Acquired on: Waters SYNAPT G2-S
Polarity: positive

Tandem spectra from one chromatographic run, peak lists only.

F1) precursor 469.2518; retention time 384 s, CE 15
122.0735:22 165.0898:88 165.0962:34 177.0898:19 215.1414:29 251.0906:30 265.7645:26 277.1407:19 373.1107:20 383.1455:22 414.1356:100 415.1352:33 429.1601:34 430.1569:24

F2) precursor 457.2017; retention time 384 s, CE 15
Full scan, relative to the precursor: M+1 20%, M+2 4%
105.0715:11 118.0707:6 141.0666:6 224.1661:7 261.8394:12 265.0788:5 281.1704:100 282.1732:20 282.1804:13 283.1914:7 314.9947:6 330.0725:5 345.0607:11 397.1634:6

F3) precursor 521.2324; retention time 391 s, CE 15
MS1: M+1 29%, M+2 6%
106.0287:10 280.1669:12 326.1418:14 327.1929:52 331.1805:12 345.1282:23 345.2016:100 345.2098:54 346.2068:75 349.1371:17 376.2690:11 402.3251:11 441.8057:11 521.2354:44

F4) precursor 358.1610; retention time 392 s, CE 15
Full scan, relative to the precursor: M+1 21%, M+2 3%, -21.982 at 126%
122.1050:9 128.0625:6 155.1194:6 175.1450:7 200.0651:8 200.9996:6 211.0945:6 228.1342:7 235.1478:6 243.1037:6 250.1216:6 301.1447:7 343.1176:9 358.1620:100

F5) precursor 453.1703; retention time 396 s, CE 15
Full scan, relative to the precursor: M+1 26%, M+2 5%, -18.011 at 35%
135.0784:28 165.0888:25 188.0789:20 199.0211:39 246.1115:26 277.1388:100 277.1470:48 278.1507:42 279.1536:27 281.1727:33 338.0418:20 413.2677:35 420.2221:21 453.1697:27

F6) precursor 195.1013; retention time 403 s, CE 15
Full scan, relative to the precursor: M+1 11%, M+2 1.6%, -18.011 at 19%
112.9690:51 117.0595:59 122.0121:100 122.0696:41 126.9674:46 142.0764:57 155.0859:46 165.0554:49 171.0854:86 171.1146:86 180.0919:48 181.0994:78 183.0754:48 184.0721:73

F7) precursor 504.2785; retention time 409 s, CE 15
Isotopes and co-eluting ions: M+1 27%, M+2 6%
174.0921:2 187.1178:2 299.0079:2 327.1559:2 329.1717:100 330.1746:25 504.2780:12

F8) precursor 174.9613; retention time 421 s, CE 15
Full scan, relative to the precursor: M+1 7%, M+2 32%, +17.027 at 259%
103.0525:83 107.0863:62 121.0627:45 123.0805:43 131.0526:45 132.0550:100 132.0805:70 136.0197:43

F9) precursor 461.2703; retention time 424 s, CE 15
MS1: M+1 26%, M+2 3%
141.9680:21 153.0560:17 191.0777:4 209.1176:100 210.1194:14 251.1263:5 263.0895:3 264.0979:5 285.1388:3 347.1453:3 389.2421:5 389.2499:4 390.2510:3 443.2788:4

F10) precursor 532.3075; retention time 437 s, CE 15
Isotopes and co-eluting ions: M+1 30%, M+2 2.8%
109.1003:7 138.9806:6 138.9881:6 178.1645:6 212.9472:7 237.0732:7 255.0620:6 302.8587:8 320.1375:6 335.7698:6 359.2178:12 360.2349:8 390.2596:7 532.3097:100

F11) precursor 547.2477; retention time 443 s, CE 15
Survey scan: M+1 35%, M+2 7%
289.1826:11 290.1031:6 291.2072:6 295.0178:6 357.2742:12 363.2623:7 370.2537:6 371.2167:100 372.2213:33 402.2245:8 411.7653:6 450.0861:6 503.4601:10 547.2459:23

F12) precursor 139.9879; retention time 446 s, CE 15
115.0555:100
